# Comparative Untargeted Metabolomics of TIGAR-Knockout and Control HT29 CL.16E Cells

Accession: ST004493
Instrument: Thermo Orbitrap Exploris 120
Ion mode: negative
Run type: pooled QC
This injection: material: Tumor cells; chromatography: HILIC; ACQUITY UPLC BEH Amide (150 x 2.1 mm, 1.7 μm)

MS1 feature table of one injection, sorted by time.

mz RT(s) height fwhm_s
124.0074 270 1.5e6 5
114.9582 270 7.2e5 17
93.0207 270 7.5e5 3
536.1128 270 6.8e5 4
182.9537 270 4.0e5 39
120.0316 271 1.3e6 3
116.9286 271 1.1e6 2
515.1025 271 1.0e6 9
204.0514 271 8.1e5 2
161.0456 271 5.3e5 4
211.0014 271 6.7e5 23
96.9775 271 5.0e5 1
272.8832 271 4.0e5 4
318.0403 271 1.4e6 10
87.0200 271 7.2e5 5
318.0767 272 2.9e6 2
359.0499 272 4.0e5 9
194.9059 272 2.3e6 12
95.9802 272 8.8e5 4
358.0322 272 7.2e5 6
222.0984 272 6.8e5 3
232.9247 272 6.2e5 7
128.0354 273 2.2e6 3
135.9451 273 2.0e6 38
324.0509 273 2.0e6 3
170.0459 273 1.4e6 3
231.0987 273 7.0e5 3
144.0667 273 5.2e5 3
306.0399 273 4.9e5 7
96.9776 273 4.9e5 5
120.0316 273 1.2e6 1
93.0207 273 7.0e5 1
278.0882 273 4.9e5 4
87.0088 274 1.9e6 9
378.1514 274 1.8e6 3
186.0409 274 5.0e5 2
292.0609 274 6.6e5 4
275.0346 274 4.3e5 7
87.0200 274 8.7e5 8
563.0736 274 4.9e5 5
533.1131 275 2.1e6 6
280.1039 275 1.1e6 14
116.0717 275 4.9e5 3
186.0772 275 4.0e5 9
196.0544 275 4.0e5 9
103.0037 275 1.3e6 5
165.0340 275 1.0e6 3
167.9973 275 9.8e5 5
462.0922 275 7.0e5 3
87.0088 276 2.7e6 4
518.1021 276 9.4e5 7
74.0247 276 8.6e5 2
286.0678 276 6.2e5 5
330.0803 276 5.2e5 5
433.1939 276 5.1e5 2
138.9707 276 1.8e6 2
120.0316 276 1.4e6 2
551.0760 276 5.7e5 6
384.1521 277 1.2e6 2
93.0207 277 6.8e5 2
261.0552 277 4.3e5 9
129.0194 277 3.4e6 3
567.0887 277 1.4e6 4
211.9966 277 1.2e6 2
124.0075 277 2.0e6 3
134.8947 277 4.8e5 2
307.0406 277 4.5e5 9
371.1044 277 4.0e5 2
208.9347 277 3.9e5 2
324.0509 278 3.1e6 4
305.0632 278 1.6e6 3
252.0627 278 1.2e6 3
240.0628 278 1.1e6 3
95.9802 278 9.8e5 6
214.0834 278 6.3e5 3
258.0734 278 6.0e5 3
260.0711 278 5.9e5 8
259.0395 278 5.0e5 7
195.9059 278 4.4e5 4
587.0740 278 4.0e5 6
286.0505 278 1.8e6 6
256.0399 278 1.5e6 2
282.0423 278 1.2e6 5
226.0834 278 1.0e6 7
300.0298 278 5.9e5 3
202.0836 278 4.9e5 2
306.0577 278 4.6e5 4
270.0731 278 4.5e5 3
88.0403 278 1.8e6 1
96.9775 278 4.6e5 3
580.1029 279 1.4e6 4
114.9582 279 7.2e5 5
259.0047 279 4.3e5 5
479.1091 279 4.0e5 2
156.0303 279 2.5e6 2
115.0038 279 2.0e6 2
112.0405 279 8.1e5 3
196.0226 279 4.7e5 2
850.1659 280 1.1e6 2
239.0675 280 5.5e5 2
273.9660 280 4.8e5 2
231.0987 280 4.1e5 2
424.5789 280 1.7e6 3
242.0436 280 7.5e5 3
561.1083 280 6.3e5 4
408.1622 280 6.1e5 4
120.0316 280 1.3e6 1
243.0276 280 1.0e6 2
93.0207 280 7.5e5 1
305.0687 281 1.1e6 2
78.9590 281 8.1e5 4
96.9777 281 5.2e5 6
231.0623 282 2.0e6 2
196.9943 282 1.1e6 10
135.9806 282 4.1e5 3
172.9580 282 2.3e6 24
197.0932 282 9.0e5 53
154.9474 282 3.0e6 24
258.0733 282 1.8e6 4
261.0729 282 1.6e6 3
124.0074 282 5.6e5 2
221.0307 283 3.9e5 10
270.0731 283 5.7e5 3
215.1038 283 4.0e5 39
326.0398 283 2.0e6 4
196.0016 283 7.4e5 4
124.0074 284 6.0e5 1
96.9696 285 2.1e6 4
166.9751 285 7.3e5 3
199.0014 285 6.4e5 4
120.0316 285 1.1e6 3
217.0483 285 4.6e5 2
182.9548 285 3.9e5 19
78.9590 286 1.1e6 8
93.0207 286 7.2e5 3
324.0272 286 5.2e5 3
96.9775 286 4.5e5 2
348.0865 286 2.8e6 4
284.0348 286 7.0e5 4
663.0487 286 5.3e5 2
533.1130 287 1.0e6 7
163.0027 287 8.9e5 3
258.0553 287 6.3e5 5
240.9799 287 5.2e5 2
116.0717 287 2.1e6 6
224.0677 287 1.9e6 4
391.5708 287 8.7e5 2
806.1318 287 7.0e5 2
335.0843 287 5.3e5 5
664.1176 288 2.9e6 2
89.0244 288 1.4e6 8
562.0919 288 1.2e6 3
556.0789 288 9.1e5 2
266.5449 288 9.1e5 2
225.0517 288 8.6e5 3
686.0994 288 4.9e5 2
578.0615 288 4.7e5 2
275.0344 288 4.1e5 3
619.0695 288 9.2e5 3
134.0472 288 3.1e6 15
335.0669 288 2.9e6 2
71.0138 288 2.0e6 1
229.0119 288 9.5e5 4
570.0758 288 7.2e5 2
409.1027 288 5.3e5 2
247.0936 288 4.9e5 2
506.0658 288 4.3e5 2
172.0252 289 2.2e6 2
536.1140 289 6.4e5 4
352.9965 289 5.6e5 2
564.1084 289 5.5e5 4
302.0994 289 7.3e5 2
96.9776 289 4.8e5 4
116.0717 290 1.6e6 2
113.0245 290 1.5e6 2
236.9879 290 1.4e6 3
276.9730 290 1.4e6 2
278.9814 290 6.2e5 7
314.9655 290 5.2e5 2
235.9916 290 4.3e5 3
72.9931 290 1.6e6 5
120.0316 290 1.4e6 3
353.0531 290 7.5e5 5
275.0217 290 5.4e5 3
355.0333 290 5.2e5 3
308.9922 290 4.8e5 2
320.0673 291 1.1e6 3
193.0354 291 2.0e6 6
85.0295 291 1.2e6 4
113.0245 291 2.5e6 4
101.0244 291 2.0e6 2
535.0807 291 1.3e6 2
135.0185 291 1.2e6 5
93.0207 291 8.5e5 4
151.0183 291 6.7e5 2
131.0349 291 4.8e5 6
143.0350 291 4.5e5 7
367.1047 292 2.0e6 3
268.1303 292 7.7e5 51
366.1084 292 5.6e5 3
179.0561 292 3.3e6 6
119.0350 292 1.2e6 7
133.0089 292 5.6e5 4
129.0194 292 4.5e5 5
87.0087 293 2.0e6 6
85.0295 293 1.4e6 2
120.0316 293 1.3e6 1
96.9776 293 6.1e5 3
242.0797 293 2.1e6 3
297.0827 293 6.4e5 2
124.0074 293 1.4e6 5
268.0755 293 8.9e5 4
161.0455 293 6.9e5 8
101.0244 294 1.3e6 3
374.0659 294 5.4e5 2
523.0809 294 4.8e5 2
548.1123 294 5.5e5 3
71.0139 294 2.9e6 2
320.0922 294 1.4e6 3
353.0595 295 1.5e6 4
408.0150 295 3.9e5 3
468.0327 295 4.6e5 3
486.0431 295 4.0e5 3
559.0782 296 4.6e5 2
268.0448 296 4.3e5 4
233.0779 296 1.0e6 4
120.0316 296 1.3e6 1
400.0792 296 9.0e5 3
93.0207 296 7.0e5 1
96.9776 296 6.4e5 3
353.0292 297 2.2e6 5
116.9286 297 9.9e5 13
291.0294 297 9.8e5 5
561.1080 297 7.9e5 3
375.0109 297 3.9e5 5
324.0944 297 4.0e5 4
118.9987 297 3.9e5 14
217.0830 297 7.1e5 2
111.0200 298 9.3e5 18
290.0452 298 4.1e5 3
308.0559 298 2.3e6 3
116.9286 298 1.0e6 5
243.0623 298 9.9e5 4
543.0641 298 3.9e5 2
194.9058 298 1.7e6 10
225.0517 298 1.3e6 4
505.1180 298 1.2e6 4
120.0315 298 1.2e6 1
445.1572 298 9.5e5 3
93.0207 298 6.2e5 1
239.0344 298 4.0e5 4
580.1025 299 9.6e5 12
232.9247 299 5.7e5 6
403.5552 299 1.6e6 3
808.1188 299 1.3e6 2
114.0560 299 1.2e6 1
98.9653 300 5.7e5 2
405.1623 300 4.1e5 2
111.0087 300 1.7e6 1
542.0809 300 9.4e5 2
120.0316 300 1.2e6 1
93.0207 300 6.7e5 1
96.9777 300 6.5e5 6
253.0929 301 2.2e6 2
182.0224 301 1.4e6 10
102.0558 301 7.4e5 1
288.1201 302 5.5e5 3
243.0275 302 9.4e5 4
485.1021 302 4.2e5 3
272.8832 302 4.0e5 9
88.0404 302 8.0e5 3
78.9590 303 2.3e6 1
344.0705 303 5.3e5 2
287.0523 303 2.1e6 4
352.0450 303 2.1e6 3
320.0559 303 1.3e6 12
359.0441 303 7.9e5 4
562.0912 303 6.5e5 7
565.0912 303 5.4e5 6
548.1125 303 4.0e5 6
223.0361 303 7.8e5 4
171.0412 303 6.7e5 3
308.0557 303 5.4e5 4
482.1812 303 4.2e5 4
266.9401 304 7.3e5 4
226.9962 304 5.9e5 7
418.0048 304 5.3e5 2
188.9626 304 5.0e5 5
78.9590 304 3.3e6 2
337.0629 304 2.4e6 4
110.9853 304 1.1e6 4
184.0018 304 9.5e5 5
673.2311 304 9.3e5 3
252.0627 304 6.8e5 6
280.0205 304 6.2e5 3
534.0962 304 5.2e5 4
331.0553 304 1.5e6 3
328.0586 304 1.3e6 2
533.1129 304 7.9e5 3
331.0441 304 5.0e5 6
288.0660 304 4.7e5 3
219.0623 305 1.6e6 2
203.0674 305 7.4e5 2
614.1239 305 6.9e5 2
147.0430 305 6.2e5 3
74.0247 305 4.4e5 4
245.9712 305 4.1e5 4
260.0710 305 6.6e5 5
561.1078 305 5.6e5 4
100.9337 305 4.8e5 4
183.9714 305 4.7e5 3
440.1318 305 4.6e5 2
450.1727 305 4.4e5 2
578.1342 305 4.2e5 2
338.0489 305 1.8e6 2
258.0553 305 1.0e6 3
96.9776 305 7.8e5 3
377.0655 305 6.6e5 2
435.1731 305 6.5e5 2
307.0331 305 6.5e5 2
293.0991 305 6.4e5 2
282.0557 305 5.5e5 2
364.1178 305 4.7e5 2
558.0644 306 1.2e6 3
385.0125 306 8.3e5 3
93.0206 306 8.2e5 3
601.0792 306 7.7e5 2
180.0778 306 6.0e5 2
515.1026 306 5.2e5 6
98.0247 306 5.1e5 10
160.8927 306 4.1e5 3
324.0507 306 4.1e5 7
290.0453 306 4.0e5 5
143.0462 306 4.0e5 3
322.0909 306 3.9e5 9
256.0398 306 1.3e6 3
240.8708 306 8.0e5 3
162.8934 306 6.6e5 3
416.0531 306 5.0e5 4
430.0754 306 4.9e5 3
254.0782 306 4.8e5 3
536.1124 306 4.3e5 3
242.8729 306 4.1e5 2
182.9542 306 3.9e5 14
336.0508 306 3.0e6 2
302.0453 306 1.3e6 6
243.0987 306 8.8e5 2
238.8700 306 6.6e5 2
424.0485 306 5.7e5 4
91.0221 306 4.2e5 15
182.9748 306 3.9e5 3
241.0119 307 2.3e6 2
376.1009 307 1.7e6 2
253.0467 307 1.5e6 14
237.8712 307 6.6e5 3
356.8811 307 5.4e5 2
712.1602 307 4.3e5 2
319.0246 307 2.2e6 3
273.0382 307 2.2e6 2
194.9058 307 2.0e6 2
275.0344 307 1.1e6 3
370.0377 307 9.1e5 3
209.0303 307 7.7e5 2
323.0187 307 5.5e5 2
234.8722 307 5.3e5 3
353.8817 307 4.5e5 1
353.0291 307 3.4e6 4
291.0294 307 1.4e6 4
95.9802 307 1.1e6 27
77.9696 307 6.2e5 90
120.0166 307 4.7e5 114
775.1093 307 4.1e5 1
96.0203 308 4.3e5 7
422.0257 308 1.8e6 3
942.5866 308 4.7e5 3
151.5163 308 4.2e5 4
91.0301 308 4.2e5 5
644.0293 309 2.6e6 4
203.0871 309 2.3e6 4
151.5205 309 1.4e6 3
705.9983 309 1.1e6 3
382.0554 309 5.7e5 3
617.0585 309 5.4e5 3
201.0711 309 4.0e5 3
282.0386 309 2.0e6 3
323.0289 309 1.9e6 3
96.9776 309 8.6e5 16
185.9646 309 7.6e5 244
402.9945 309 6.8e5 2
300.0394 309 4.3e5 3
629.0604 310 2.8e6 4
95.9802 310 1.3e6 5
93.0206 310 1.3e6 5
281.5502 310 1.0e6 5
114.9582 310 8.7e5 41
566.1036 310 4.7e5 2
96.9601 310 3.0e6 4
636.5435 310 4.2e5 4
306.0396 310 1.7e6 9
762.0273 310 6.4e5 4
